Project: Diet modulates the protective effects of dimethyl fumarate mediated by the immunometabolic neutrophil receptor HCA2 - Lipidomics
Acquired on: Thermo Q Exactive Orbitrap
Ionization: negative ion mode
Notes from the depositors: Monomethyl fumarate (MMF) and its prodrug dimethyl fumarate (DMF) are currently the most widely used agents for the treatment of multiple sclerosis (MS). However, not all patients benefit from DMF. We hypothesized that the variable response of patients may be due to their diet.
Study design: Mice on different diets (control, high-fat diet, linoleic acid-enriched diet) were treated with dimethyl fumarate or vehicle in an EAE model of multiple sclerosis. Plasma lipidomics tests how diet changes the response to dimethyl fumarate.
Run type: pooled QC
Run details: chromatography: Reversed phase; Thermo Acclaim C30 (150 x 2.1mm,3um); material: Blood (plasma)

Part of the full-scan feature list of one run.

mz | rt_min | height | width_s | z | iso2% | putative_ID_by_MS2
608.317 | 3.11 | 2.7e6 | 21 | 1 | - |
540.330 | 3.14 | 2.2e8 | 14 | 1 | 5 |
480.309 | 3.14 | 7.0e7 | 14 | 1 | 4 | C23H47NO7P-
1035.662 | 3.14 | 3.4e7 | 8 | 1 | 19 |
1530.992 | 3.14 | 8.4e6 | 8 | 1 | 50 |
1103.649 | 3.14 | 3.6e6 | 14 | 1 | - |
255.232 | 3.14 | 2.9e6 | 14 | 1 | - |
2026.320 | 3.14 | 2.9e6 | 8 | 1 | 60 |
1598.979 | 3.14 | 2.3e6 | 11 | 1 | 42 |
1557.008 | 3.14 | 2.2e6 | 16 | 1 | 35 |
554.345 | 3.14 | 1.9e6 | 14 | 1 | - |
584.356 | 3.14 | 1.4e6 | 11 | 1 | - | C27H55NO10P-
2096.312 | 3.14 | 1.2e6 | 8 | - | - |
2094.307 | 3.14 | 1.2e6 | 8 | - | - |
1581.006 | 3.14 | 9.4e5 | 10 | 1 | - |
2163.296 | 3.14 | 7.8e5 | 8 | - | - |
1085.676 | 3.18 | 1.7e6 | 14 | 1 | - |
1171.635 | 3.18 | 1.4e6 | 16 | 1 | - |
2052.336 | 3.18 | 8.9e5 | 8 | 1 | - |
947.610 | 3.18 | 8.3e5 | 11 | - | - |
1061.677 | 3.20 | 7.4e6 | 17 | 1 | 24 |
1068.721 | 3.20 | 2.7e6 | 12 | 1 | 28 |
616.361 | 3.20 | 1.2e6 | 10 | 1 | - | LPC 22:4, C30H54NO7P [M+HCOO]-
1129.664 | 3.20 | 1.1e6 | 20 | 1 | - |
1624.995 | 3.20 | 8.8e5 | 16 | 1 | - |
1197.651 | 3.20 | 6.6e5 | 13 | - | - |
452.277 | 3.25 | 5.1e6 | 13 | 1 | - | LPE 16:0, C21H44NO7P [M-H]-
288.292 | 3.25 | 1.4e6 | 13 | 1 | - |
556.339 | 3.25 | 9.2e5 | 10 | - | - | C29H51NO7P-
566.345 | 3.28 | 1.1e8 | 11 | 1 | 6 |
506.324 | 3.28 | 5.4e7 | 11 | 1 | 5 |
573.389 | 3.28 | 2.6e7 | 13 | 1 | 6 |
513.368 | 3.28 | 1.5e7 | 13 | 1 | 4 |
1087.693 | 3.28 | 9.8e6 | 11 | 1 | 20 |
510.282 | 3.28 | 5.3e6 | 13 | 1 | - |
1094.736 | 3.28 | 4.3e6 | 11 | 1 | - |
281.248 | 3.28 | 4.2e6 | 11 | 1 | - |
1583.022 | 3.28 | 1.7e6 | 10 | 1 | 33 |
572.383 | 3.28 | 1.7e6 | 13 | - | - |
580.360 | 3.28 | 1.2e6 | 11 | - | - |
1616.081 | 3.28 | 9.9e5 | 8 | 1 | - |
512.362 | 3.28 | 9.2e5 | 11 | - | - |
1162.724 | 3.28 | 8.8e5 | 8 | 1 | - |
973.626 | 3.28 | 6.3e5 | 10 | 1 | - |
1155.680 | 3.31 | 2.1e6 | 8 | 1 | - |
634.333 | 3.31 | 1.7e6 | 17 | 1 | - | C28H54NNaO11P-
1609.039 | 3.31 | 1.6e6 | 8 | 1 | - |
1677.027 | 3.31 | 8.7e5 | 8 | 1 | - |
1223.666 | 3.31 | 8.2e5 | 11 | 1 | - |
610.371 | 3.31 | 7.2e5 | 14 | - | - |
543.342 | 3.35 | 5.6e6 | 12 | 1 | 5 |
485.337 | 3.35 | 5.2e6 | 12 | 1 | - |
1006.685 | 3.35 | 1.1e6 | 9 | - | - |
473.281 | 3.35 | 1.1e6 | 9 | 1 | - |
478.293 | 3.39 | 3.0e6 | 12 | 1 | - | LPE 18:1, C23H46NO7P [M-H]-
536.299 | 3.39 | 2.7e6 | 11 | 1 | - |
592.361 | 3.49 | 2.1e6 | 14 | 1 | 6 | LPC 20:2, C28H54NO7P [M+HCOO]-
532.340 | 3.49 | 1.4e6 | 14 | 1 | 4 |
655.421 | 3.53 | 2.4e6 | 11 | 1 | 10 |
466.330 | 3.62 | 1.2e6 | 15 | 1 | 4 | C23H49NO6P-
526.351 | 3.62 | 1.0e6 | 15 | 1 | 6 |
554.346 | 3.67 | 2.1e6 | 13 | 1 | 5 |
494.325 | 3.67 | 1.0e6 | 13 | 1 | 5 | C24H49NO7P-
570.172 | 3.67 | 8.4e5 | 21 | 1 | 8 |
660.168 | 3.70 | 1.3e6 | 21 | 1 | 9 |
599.321 | 3.78 | 2.7e6 | 11 | 1 | 7 | LPI 18:0, C27H53O12P [M-H]-
283.264 | 3.99 | 6.8e6 | 12 | 1 | 1 |
1615.086 | 3.99 | 5.6e6 | 10 | 1 | 42 |
1683.076 | 3.99 | 3.4e6 | 10 | 1 | 41 |
1227.699 | 3.99 | 2.4e6 | 15 | 1 | 24 |
2206.429 | 3.99 | 1.8e6 | 10 | 1 | 74 |
1751.061 | 3.99 | 1.6e6 | 12 | 1 | 51 |
2730.784 | 3.99 | 1.1e6 | 6 | - | - |
612.388 | 3.99 | 9.3e5 | 12 | 1 | - | C29H59NO10P-
568.408 | 3.99 | 8.9e5 | 12 | - | - |
2274.417 | 3.99 | 8.7e5 | 12 | 1 | 107 |
1819.047 | 3.99 | 7.6e5 | 12 | 1 | 52 |
568.315 | 3.99 | 6.9e5 | 12 | - | - |
568.362 | 4.04 | 1.4e8 | 12 | 1 | 7 |
508.340 | 4.04 | 8.0e7 | 12 | 1 | 5 | C25H51NO7P-
1091.725 | 4.04 | 2.1e7 | 10 | 1 | 21 |
1159.712 | 4.04 | 5.2e6 | 12 | 1 | 26 |
636.349 | 4.04 | 3.7e6 | 19 | 1 | 9 |
2138.443 | 4.04 | 1.7e6 | 10 | 1 | 75 |
582.377 | 4.04 | 1.2e6 | 12 | 1 | - |
558.332 | 4.04 | 6.3e5 | 12 | 1 | 25 |
538.314 | 4.08 | 8.4e6 | 9 | 1 | - |
594.377 | 4.08 | 2.8e6 | 10 | 1 | 8 |
534.356 | 4.08 | 2.0e6 | 10 | 1 | 7 |
1117.742 | 4.08 | 6.6e5 | 9 | 1 | - |
480.309 | 4.10 | 7.1e6 | 12 | 1 | 5 |
704.337 | 4.10 | 1.3e6 | 23 | 1 | - |
1003.673 | 4.10 | 1.1e6 | 12 | 1 | 22 |
1295.687 | 4.10 | 1.0e6 | 21 | 1 | 31 |
772.325 | 4.14 | 6.4e5 | 15 | 1 | - |
582.380 | 4.40 | 1.0e6 | 10 | 1 | 6 | LPC 19:0, C27H56NO7P [M+HCOO]-
522.358 | 4.40 | 6.9e5 | 10 | 1 | 6 | C26H53NO7P-
655.425 | 4.70 | 9.8e5 | 9 | 1 | 11 |
596.396 | 4.83 | 6.7e5 | 12 | 1 | 8 | LPC 20:0, C28H58NO7P [M+HCOO]-
550.282 | 5.03 | 1.3e6 | 11 | 1 | - |
465.304 | 5.06 | 6.0e7 | 10 | 1 | 3 |
533.292 | 5.06 | 3.6e6 | 10 | 1 | 4 |
953.599 | 5.06 | 2.1e6 | 8 | 1 | 24 |
601.280 | 5.06 | 1.6e6 | 10 | 1 | - |
669.267 | 5.06 | 1.2e6 | 10 | 1 | 7 |
1021.587 | 5.06 | 1.0e6 | 7 | 1 | 25 |
737.255 | 5.06 | 8.8e5 | 10 | 1 | 9 |
1089.573 | 5.06 | 8.4e5 | 8 | 1 | 27 |
913.586 | 5.22 | 8.5e5 | 8 | 1 | - |
915.601 | 5.24 | 3.5e6 | 8 | 1 | 19 |
961.607 | 5.24 | 9.7e5 | 8 | 1 | 20 |
951.578 | 5.24 | 7.7e5 | 8 | 1 | 50 |
479.321 | 5.34 | 1.1e6 | 9 | 1 | 4 |
605.407 | 5.70 | 1.6e6 | 10 | 1 | 11 | C35H57O8-
493.336 | 5.74 | 1.0e6 | 8 | 1 | - |
691.504 | 5.76 | 1.6e6 | 11 | 1 | 6 | SM 30:1;O2, C35H71N2O6P [M+HCOO]-
631.483 | 5.76 | 1.0e6 | 11 | 1 | 14 |
762.536 | 5.76 | 7.3e5 | 11 | 1 | 15 |
736.520 | 5.80 | 2.4e7 | 10 | 1 | 13 |
804.508 | 5.80 | 2.3e6 | 12 | 1 | 17 |
872.495 | 5.80 | 9.2e5 | 12 | 1 | 14 |
940.483 | 5.80 | 7.2e5 | 12 | 1 | 17 |
694.467 | 5.82 | 8.8e5 | 11 | 1 | - | C34H68NO8P [M+HCOO]-
409.312 | 5.87 | 9.3e5 | 10 | 1 | - |
604.463 | 6.30 | 6.8e5 | 9 | 1 | 7 |
574.452 | 6.54 | 3.9e6 | 10 | 1 | 6 |
618.478 | 6.74 | 7.5e5 | 9 | 1 | 9 |
719.535 | 6.95 | 4.6e6 | 13 | 1 | 11 | SM 32:1;O2, C37H75N2O6P [M+HCOO]-
787.522 | 6.95 | 7.2e5 | 13 | 1 | - |
659.514 | 6.98 | 2.3e6 | 13 | 1 | 9 |
822.530 | 6.98 | 1.1e6 | 13 | 1 | - | C44H76NO8P [M+HCOO]-
855.508 | 6.98 | 6.7e5 | 11 | 1 | - |
764.550 | 7.05 | 5.4e6 | 12 | 1 | 15 |
832.539 | 7.05 | 6.6e5 | 10 | 1 | - |
1438.766 | 7.07 | 1.3e6 | 13 | 1 | 35 |
915.599 | 7.07 | 1.0e6 | 13 | 1 | 23 |
1191.770 | 7.07 | 6.7e5 | 13 | 1 | 35 |
1370.778 | 7.12 | 9.4e6 | 11 | 1 | 30 | C65H116N3O27-
722.498 | 7.12 | 2.9e6 | 15 | 1 | 11 | PC 28:0, C36H72NO8P [M+HCOO]-
898.560 | 7.12 | 2.2e6 | 13 | 1 | 21 | PC 42:10, C50H80NO8P [M+HCOO]-
662.476 | 7.12 | 9.8e5 | 13 | 1 | 8 |
848.545 | 7.15 | 2.4e6 | 19 | 1 | - | C46H78NO8P [M+HCOO]-
745.550 | 7.19 | 8.3e6 | 14 | 1 | 11 | C40H78N2O8P-
685.528 | 7.19 | 3.4e6 | 14 | 1 | 9 | C38H74N2O6P-
813.538 | 7.19 | 1.3e6 | 14 | - | - | C41H79N2NaO10P-
881.523 | 7.19 | 9.4e5 | 14 | 1 | 12 |
949.512 | 7.19 | 6.3e5 | 11 | 1 | 13 |
748.513 | 7.23 | 1.8e6 | 15 | 1 | 13 | PC 30:1, C38H74NO8P [M+HCOO]-
798.529 | 7.29 | 3.3e6 | 15 | 1 | 15 | PC 34:4, C42H76NO8P [M+HCOO]-
874.561 | 7.45 | 8.4e6 | 14 | 1 | 17 |
588.467 | 7.45 | 2.1e6 | 11 | 1 | 7 |
942.548 | 7.45 | 1.1e6 | 14 | 1 | 18 |
764.524 | 7.45 | 8.2e5 | 17 | 1 | - |
652.456 | 7.45 | 7.2e5 | 14 | 1 | 10 | LPC 24:0, C32H66NO7P [M+HCOO]-
1010.535 | 7.45 | 7.1e5 | 14 | 1 | 22 |
814.540 | 7.45 | 6.7e5 | 16 | 1 | 17 |
824.545 | 7.49 | 7.0e6 | 17 | 1 | 14 | C45H79NO10P-
892.532 | 7.49 | 8.6e5 | 17 | 1 | - | C46H80NNaO12P-
774.529 | 7.54 | 9.4e6 | 15 | 1 | 12 | PC 32:2, C40H76NO8P [M+HCOO]-
881.519 | 7.54 | 2.2e6 | 13 | 1 | 17 | PI 38:6, C47H79O13P [M-H]-
714.508 | 7.54 | 1.8e6 | 15 | 1 | 11 |
842.517 | 7.54 | 9.4e5 | 15 | 1 | - | C42H78NNaO12P-
910.504 | 7.54 | 7.2e5 | 12 | 1 | 16 |
1472.826 | 7.59 | 8.9e5 | 13 | 1 | 41 |
849.548 | 7.62 | 7.3e5 | 13 | - | - |
800.545 | 7.70 | 1.7e7 | 21 | 1 | 14 | PC 34:3, C42H78NO8P [M+HCOO]-
733.550 | 7.70 | 4.3e6 | 13 | 1 | 11 |
740.524 | 7.70 | 2.4e6 | 18 | 1 | 11 | C41H76NO8P [M-H]-
673.529 | 7.70 | 1.8e6 | 13 | 1 | 10 |
868.532 | 7.70 | 1.6e6 | 20 | 1 | 19 | C44H80NNaO12P-
936.519 | 7.70 | 8.9e5 | 20 | 1 | 25 |
850.560 | 7.75 | 3.3e7 | 16 | 1 | 15 | PC 38:6, C46H80NO8P [M+HCOO]-
986.535 | 7.75 | 1.9e6 | 14 | 1 | 18 |
807.503 | 7.75 | 1.1e6 | 14 | 1 | 12 | PI 32:1, C41H77O13P [M-H]-
918.548 | 7.81 | 3.1e6 | 16 | 1 | 16 | C48H82NNaO12P-
790.540 | 7.81 | 2.8e6 | 16 | 1 | 14 |
1054.523 | 7.81 | 1.2e6 | 14 | 1 | 17 |
732.563 | 7.85 | 2.9e6 | 13 | 1 | - | C40H78NO10-
778.568 | 7.85 | 1.4e6 | 13 | 1 | - |
1061.481 | 7.89 | 1.3e6 | 12 | 1 | - |
763.561 | 7.89 | 1.2e6 | 12 | 1 | - |
857.518 | 7.93 | 4.7e7 | 12 | 1 | 15 |
925.506 | 7.93 | 4.1e6 | 12 | 1 | 18 |
993.493 | 7.93 | 1.9e6 | 12 | 1 | 17 |
1639.078 | 7.96 | 9.9e5 | 10 | 1 | 58 |
1707.064 | 7.96 | 7.4e5 | 10 | 1 | 42 |
826.561 | 8.01 | 5.2e7 | 14 | 1 | 15 |
766.539 | 8.01 | 5.5e6 | 14 | 1 | 13 |
894.548 | 8.01 | 4.0e6 | 14 | 1 | 16 |
1608.119 | 8.01 | 1.2e6 | 11 | 1 | 54 |
1676.108 | 8.01 | 1.0e6 | 14 | 1 | 54 |
1665.094 | 8.01 | 8.2e5 | 14 | 1 | 69 |
1744.093 | 8.01 | 7.3e5 | 14 | 1 | 42 |
883.534 | 8.05 | 2.1e7 | 14 | 1 | 16 |
962.536 | 8.05 | 2.2e6 | 17 | 1 | 14 |
900.577 | 8.05 | 2.1e6 | 15 | 1 | 18 | C50H82NO8P [M+HCOO]-
951.522 | 8.05 | 1.8e6 | 14 | 1 | 16 | C48H81NaO15P-
812.546 | 8.05 | 1.4e6 | 15 | 1 | - |
1030.523 | 8.05 | 1.2e6 | 17 | 1 | 18 |
762.506 | 8.05 | 7.7e5 | 12 | 1 | - |
1019.510 | 8.05 | 7.2e5 | 14 | 1 | - |
833.519 | 8.12 | 1.3e7 | 12 | 1 | 14 |
901.508 | 8.12 | 1.5e6 | 14 | 1 | 10 | C44H79NaO15P-
716.569 | 8.17 | 9.8e5 | 11 | 1 | - |
762.575 | 8.17 | 6.6e5 | 11 | - | - |
859.535 | 8.24 | 5.6e6 | 13 | 1 | 15 | PI 36:3, C45H81O13P [M-H]-
820.515 | 8.24 | 5.2e6 | 13 | 1 | 14 | C45H75NO10P-
1474.843 | 8.24 | 2.0e6 | 13 | 1 | 40 |
838.562 | 8.24 | 7.8e5 | 19 | 1 | - |
888.502 | 8.24 | 7.2e5 | 13 | 1 | 16 |
800.546 | 8.33 | 1.2e7 | 16 | 1 | 13 | PC 34:3, C42H78NO8P [M+HCOO]-
1175.777 | 8.33 | 8.4e6 | 14 | 1 | 30 | C73H107O12-
788.546 | 8.33 | 3.7e6 | 14 | 1 | - | PC 33:2, C41H78NO8P [M+HCOO]-
1173.762 | 8.33 | 2.3e6 | 11 | 1 | - |
740.524 | 8.33 | 1.6e6 | 16 | - | - |
868.533 | 8.33 | 1.2e6 | 13 | 1 | 14 | C44H80NNaO12P-
738.509 | 8.33 | 9.5e5 | 11 | 1 | - | PE 36:4, C41H74NO8P [M-H]-
936.521 | 8.33 | 7.1e5 | 13 | 1 | 17 |
846.530 | 8.38 | 1.2e6 | 18 | 1 | 20 |
1054.523 | 8.38 | 9.5e5 | 25 | 1 | 32 |
849.614 | 8.38 | 8.7e5 | 15 | - | - |
1221.782 | 8.38 | 7.3e5 | 14 | 1 | - |
986.535 | 8.43 | 1.7e6 | 22 | 1 | - |
1792.094 | 8.43 | 1.1e6 | 16 | 1 | 58 |
850.561 | 8.48 | 1.9e8 | 16 | 1 | 17 | PC 38:6, C46H80NO8P [M+HCOO]-
747.566 | 8.48 | 8.0e7 | 16 | 1 | 12 |
687.545 | 8.48 | 3.0e7 | 16 | 1 | 10 |
790.539 | 8.48 | 1.7e7 | 16 | 1 | 15 |
1656.121 | 8.48 | 7.8e6 | 12 | 1 | 59 |
1553.125 | 8.48 | 7.4e6 | 16 | 1 | 59 |
918.548 | 8.48 | 6.2e6 | 19 | 1 | 20 | C48H82NNaO12P-
828.564 | 8.48 | 6.1e6 | 15 | 1 | 15 |
1621.112 | 8.48 | 2.6e6 | 16 | 1 | 49 |
1724.107 | 8.48 | 2.3e6 | 16 | 1 | 63 |
1450.132 | 8.48 | 1.9e6 | 13 | 1 | 52 |
864.575 | 8.48 | 1.9e6 | 16 | 1 | 14 | C48H83NO10P-
814.561 | 8.48 | 1.6e6 | 19 | - | - |
2427.666 | 8.48 | 1.4e6 | 9 | - | - |
840.533 | 8.48 | 7.3e5 | 16 | 1 | 35 |
1634.123 | 8.48 | 6.7e5 | 12 | 1 | 53 |
761.585 | 8.48 | 6.6e5 | 13 | - | - |
996.491 | 8.48 | 6.6e5 | 9 | 1 | - |
894.588 | 8.48 | 6.3e5 | 16 | 1 | - |
815.555 | 8.54 | 3.2e6 | 19 | - | - |
714.553 | 8.54 | 1.2e6 | 13 | 1 | - | C40H77NO9 [M-H]-
1689.100 | 8.54 | 1.1e6 | 16 | 1 | 56 |
760.557 | 8.54 | 7.5e5 | 13 | - | - |
1518.121 | 8.54 | 6.4e5 | 13 | 1 | 52 |
750.529 | 8.58 | 7.1e6 | 19 | 1 | 12 | C38H76NO8P [M+HCOO]-
816.556 | 8.58 | 3.1e6 | 19 | 1 | 9 |
690.508 | 8.58 | 1.9e6 | 19 | 1 | 8 |
1682.135 | 8.58 | 1.8e6 | 16 | 1 | 57 |
1579.143 | 8.58 | 9.7e5 | 13 | 1 | 36 |
1750.122 | 8.58 | 8.8e5 | 13 | 1 | 47 |
876.576 | 8.65 | 2.7e7 | 16 | 1 | 17 | PC 40:7, C48H82NO8P [M+HCOO]-
796.514 | 8.65 | 8.3e6 | 16 | 1 | 13 |
944.564 | 8.65 | 1.8e6 | 12 | 1 | 15 | C50H84NNaO12P-
1589.194 | 8.65 | 9.5e5 | 10 | - | - |
885.548 | 8.65 | 7.9e5 | 23 | - | - | PI 38:4, C47H83O13P [M-H]-
1012.551 | 8.65 | 7.7e5 | 16 | - | - |
782.638 | 8.70 | 3.6e7 | 13 | 1 | 12 |
722.617 | 8.70 | 9.1e6 | 13 | 1 | 11 |
753.542 | 8.70 | 4.4e6 | 17 | 1 | 13 |
850.621 | 8.70 | 3.0e6 | 13 | 1 | - |
1398.810 | 8.70 | 1.8e6 | 13 | 1 | 34 |
781.632 | 8.70 | 1.6e6 | 13 | - | - |
918.614 | 8.70 | 1.1e6 | 13 | 1 | - |
822.530 | 8.74 | 6.5e6 | 13 | 1 | 15 |
871.535 | 8.74 | 2.7e6 | 13 | 1 | - | PI 37:4, C46H81O13P [M-H]-
844.533 | 8.74 | 1.4e6 | 13 | - | - |
836.581 | 8.74 | 1.0e6 | 13 | - | - |
776.545 | 8.80 | 4.1e7 | 14 | 1 | 12 |
716.524 | 8.80 | 7.3e6 | 14 | 1 | 10 |
773.581 | 8.80 | 2.0e6 | 16 | 1 | - | SM 36:2;O2, C41H81N2O6P [M+HCOO]-
627.500 | 8.80 | 1.2e6 | 11 | - | - |
1626.095 | 8.80 | 1.1e6 | 14 | 1 | - |
1564.197 | 8.80 | 9.6e5 | 11 | 1 | - |
762.508 | 8.86 | 7.9e6 | 14 | 1 | 10 | PE 38:6, C43H74NO8P [M-H]-
1558.104 | 8.86 | 3.8e6 | 14 | 1 | - |
962.536 | 8.86 | 1.3e6 | 18 | 1 | - |
902.592 | 8.86 | 7.0e5 | 26 | 1 | - | C51H85NO10P-
2339.654 | 8.86 | 6.9e5 | 10 | - | - |
826.561 | 8.92 | 3.9e8 | 14 | 1 | 14 |
740.547 | 8.92 | 4.4e7 | 18 | 1 | - |
766.539 | 8.92 | 4.4e7 | 14 | 1 | 13 |
1608.120 | 8.92 | 3.1e7 | 14 | 1 | 52 |
894.548 | 8.92 | 7.8e6 | 18 | 1 | 18 |
2389.671 | 8.92 | 5.3e6 | 14 | 1 | 109 |
1676.108 | 8.92 | 4.2e6 | 14 | 1 | 58 |
840.575 | 8.92 | 4.0e6 | 14 | 1 | - |
772.514 | 8.92 | 3.3e6 | 14 | 1 | - |
1524.112 | 8.92 | 1.9e6 | 14 | - | - |
2457.657 | 8.92 | 1.3e6 | 14 | 1 | - |
870.587 | 8.92 | 1.1e6 | 18 | 1 | - |
816.531 | 8.92 | 1.0e6 | 14 | 1 | 34 |
767.486 | 8.92 | 8.6e5 | 14 | - | - |
1744.095 | 8.92 | 8.0e5 | 18 | 1 | 71 |
1634.134 | 8.97 | 9.8e6 | 15 | 1 | 57 |
792.556 | 8.97 | 8.1e6 | 17 | 1 | 11 |
698.558 | 8.97 | 3.8e6 | 15 | 1 | 10 | C40H76NO8-
739.541 | 8.97 | 2.6e6 | 15 | - | - |
2417.693 | 8.97 | 2.1e6 | 11 | - | - |
2415.685 | 8.97 | 2.0e6 | 21 | - | - |
788.524 | 8.97 | 2.0e6 | 15 | 1 | - | C45H76NO8P [M-H]-
1703.127 | 8.97 | 1.8e6 | 11 | - | - |
1548.120 | 8.97 | 8.8e5 | 11 | - | - |
808.534 | 8.97 | 7.1e5 | 17 | - | - |
2483.675 | 8.97 | 6.7e5 | 14 | - | - |
852.576 | 9.04 | 1.0e8 | 17 | 1 | 15 | PC 38:5, C46H82NO8P [M+HCOO]-
920.564 | 9.04 | 2.6e6 | 14 | 1 | - |
1660.152 | 9.04 | 2.1e6 | 11 | 1 | - |
1652.109 | 9.04 | 1.5e6 | 21 | 1 | - |
849.612 | 9.04 | 1.3e6 | 18 | - | - |
866.591 | 9.04 | 9.4e5 | 17 | 1 | - | C48H85NO10P-
2365.674 | 9.04 | 7.1e5 | 21 | 1 | - |
1584.120 | 9.10 | 7.7e6 | 15 | 1 | - |
1611.134 | 9.10 | 7.5e6 | 25 | - | - |
2341.671 | 9.10 | 1.7e6 | 15 | 1 | - |
802.561 | 9.15 | 5.3e8 | 17 | 1 | 13 |
742.539 | 9.15 | 7.7e7 | 17 | 1 | 12 |
1560.121 | 9.15 | 6.4e7 | 14 | 1 | 48 |
2317.672 | 9.15 | 1.3e7 | 14 | 1 | 100 |
870.548 | 9.15 | 8.2e6 | 21 | 1 | 13 |
804.521 | 9.15 | 5.9e6 | 21 | 1 | - |
859.534 | 9.15 | 5.4e6 | 14 | 1 | 13 | PI 36:3, C45H81O13P [M-H]-
1628.106 | 9.15 | 5.0e6 | 17 | 1 | 54 |
816.576 | 9.15 | 4.8e6 | 17 | 1 | 17 | PC 34:2, C42H80NO8P [M+CH3COO]-
798.530 | 9.15 | 4.6e6 | 18 | 1 | - |
830.534 | 9.15 | 4.5e6 | 14 | 1 | - |
846.586 | 9.15 | 1.7e6 | 17 | 1 | 19 |
2385.660 | 9.15 | 1.7e6 | 14 | 1 | 105 |
749.582 | 9.15 | 1.3e6 | 17 | 1 | - |
743.488 | 9.15 | 1.1e6 | 17 | - | - | C40H73O10P [M-H]-
909.550 | 9.22 | 4.7e6 | 10 | 1 | 18 | PI 40:6, C49H83O13P [M-H]-
885.549 | 9.22 | 3.4e6 | 13 | 1 | - | PI 38:4, C47H83O13P [M-H]-
792.530 | 9.22 | 8.7e5 | 28 | 1 | 56 |
738.509 | 9.27 | 2.0e7 | 14 | - | - | PE 36:4, C41H74NO8P [M-H]-
1586.134 | 9.27 | 1.5e7 | 17 | 1 | 47 |
768.556 | 9.27 | 1.5e7 | 21 | 1 | 11 | C43H80NO8P [M-H]-
822.529 | 9.27 | 4.4e6 | 14 | 1 | - |
2370.706 | 9.27 | 2.1e6 | 17 | 1 | 36 |
806.496 | 9.27 | 9.1e5 | 10 | 1 | - |
2411.674 | 9.27 | 9.0e5 | 17 | 1 | - |
1496.068 | 9.27 | 8.4e5 | 10 | 1 | - |
1696.096 | 9.27 | 6.4e5 | 27 | 1 | 51 |
828.577 | 9.32 | 1.2e8 | 21 | 1 | 14 |
1612.146 | 9.32 | 4.2e6 | 28 | 1 | 54 |
1654.124 | 9.32 | 3.0e6 | 21 | 1 | 46 |
2437.688 | 9.32 | 7.1e5 | 17 | 1 | 96 |
896.564 | 9.39 | 4.7e6 | 20 | 1 | 16 |
1680.140 | 9.39 | 1.2e6 | 17 | 1 | 53 |
1722.111 | 9.39 | 1.0e6 | 17 | 1 | 57 |
554.515 | 9.39 | 8.4e5 | 13 | - | - | C34H68NO4-
1522.084 | 9.39 | 6.4e5 | 13 | 1 | 45 |
600.521 | 9.39 | 6.4e5 | 13 | - | - |
764.524 | 9.44 | 9.2e6 | 14 | 1 | - |
835.535 | 9.44 | 6.4e6 | 14 | 1 | 14 | PI 34:1, C43H81O13P [M-H]-
864.577 | 9.44 | 1.7e6 | 14 | - | - | C48H83NO10P-
964.551 | 9.44 | 1.6e6 | 17 | 1 | - |
938.537 | 9.44 | 1.5e6 | 20 | 1 | 16 |
832.511 | 9.44 | 7.3e5 | 14 | - | - |
1032.540 | 9.44 | 7.0e5 | 11 | - | - |
780.520 | 9.49 | 3.6e6 | 14 | 1 | - |
714.509 | 9.55 | 6.3e6 | 18 | 1 | 12 | PE 34:2, C39H74NO8P [M-H]-
865.592 | 9.55 | 4.8e6 | 14 | 1 | 17 |
1555.164 | 9.55 | 2.0e6 | 14 | 1 | 49 |
1618.196 | 9.55 | 1.7e6 | 10 | 1 | - |
806.533 | 9.55 | 1.2e6 | 38 | 1 | - |
933.580 | 9.55 | 1.1e6 | 14 | 1 | 21 |
1649.168 | 9.55 | 8.6e5 | 24 | 1 | 45 |
1686.181 | 9.55 | 7.5e5 | 10 | 1 | - |
1623.151 | 9.55 | 7.5e5 | 21 | 1 | 56 |
797.605 | 9.61 | 1.3e8 | 14 | 1 | 13 |
852.577 | 9.61 | 6.4e7 | 17 | 1 | - | PC 38:5, C46H82NO8P [M+HCOO]-
737.584 | 9.61 | 1.8e7 | 14 | 1 | 12 |
796.599 | 9.61 | 7.5e6 | 17 | - | - |
792.556 | 9.61 | 5.3e6 | 17 | 1 | - | C45H80NO8P [M-H]-
1550.208 | 9.61 | 5.0e6 | 14 | 1 | 43 |
1605.180 | 9.61 | 3.7e6 | 14 | 1 | 55 |
1581.180 | 9.61 | 3.0e6 | 14 | 1 | 49 |
836.582 | 9.61 | 2.0e6 | 17 | 1 | 14 |
920.564 | 9.61 | 1.9e6 | 24 | 1 | - | C48H84NNaO12P-
1673.165 | 9.61 | 1.2e6 | 14 | 1 | 66 |
736.577 | 9.61 | 1.2e6 | 14 | - | - |
811.620 | 9.61 | 1.1e6 | 14 | 1 | - |
2390.751 | 9.61 | 1.1e6 | 14 | 1 | - |
1660.154 | 9.61 | 9.9e5 | 11 | 1 | - |
885.551 | 9.66 | 3.0e8 | 14 | 1 | 16 |
1638.154 | 9.66 | 8.0e6 | 14 | 1 | 45 |
953.538 | 9.66 | 6.9e6 | 20 | 1 | 15 |
1772.106 | 9.66 | 6.1e6 | 14 | 1 | 71 |
1669.127 | 9.66 | 4.7e6 | 17 | 1 | 54 |
1693.127 | 9.66 | 3.8e6 | 14 | 1 | 72 |
1636.151 | 9.66 | 1.6e6 | 17 | 1 | - |
1794.087 | 9.66 | 1.5e6 | 13 | 1 | 63 |
1706.145 | 9.66 | 1.4e6 | 20 | 1 | 47 |
1643.108 | 9.66 | 8.9e5 | 14 | 1 | - |
2421.721 | 9.66 | 8.7e5 | 14 | 1 | - |
2445.720 | 9.66 | 8.3e5 | 14 | 1 | 102 |
2524.698 | 9.66 | 8.3e5 | 14 | 1 | 105 |
